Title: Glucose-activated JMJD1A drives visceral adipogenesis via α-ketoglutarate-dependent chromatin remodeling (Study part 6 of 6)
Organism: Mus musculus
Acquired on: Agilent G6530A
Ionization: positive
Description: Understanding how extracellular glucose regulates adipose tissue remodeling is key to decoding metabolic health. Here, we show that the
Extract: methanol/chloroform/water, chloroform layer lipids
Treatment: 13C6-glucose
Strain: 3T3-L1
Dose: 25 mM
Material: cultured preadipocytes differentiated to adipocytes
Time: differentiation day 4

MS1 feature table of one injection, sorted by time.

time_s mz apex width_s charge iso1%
323 693.988 2.8e2 19 - -
324 114.092 3.5e2 9 - -
324 155.108 3.1e2 20 - -
324 248.231 2.8e2 5 - -
324 112.078 5.4e2 7 - -
324 207.161 3.5e2 7 - -
324 284.291 3.1e2 14 - -
324 183.085 3.1e2 9 - -
325 163.133 3.3e2 26 - -
325 130.050 3.2e2 19 - -
326 297.243 3.2e2 38 - -
327 109.075 4.9e2 7 - -
327 105.068 3.4e2 15 - -
328 291.251 4.8e2 5 - -
328 111.090 5.9e2 15 - -
328 225.130 5.1e2 9 - -
328 205.144 2.8e2 15 - -
329 102.127 3.3e2 51 - -
330 273.184 3.4e2 6 - -
330 144.104 3.2e2 5 - -
330 235.168 2.9e2 9 - -
330 259.154 3.8e2 5 - -
330 378.250 3.2e2 5 - -
331 185.082 4.1e2 5 - -
331 396.352 3.8e2 47 - -
332 436.340 4.3e2 76 1 31
332 134.079 3.4e2 15 - -
332 253.214 2.8e2 7 - -
332 130.088 5.1e2 16 - -
332 366.373 4.3e2 14 - -
332 387.272 3.4e2 7 - -
333 269.216 5.2e2 17 - -
333 398.323 4.1e2 9 - -
333 101.108 6.7e2 68 - -
334 130.158 8.6e2 17 - -
335 372.256 4.4e2 25 - -
335 109.099 2.9e2 5 - -
335 497.332 1.0e3 4 1 31
335 183.090 4.7e2 46 - -
336 280.161 4.6e2 22 - -
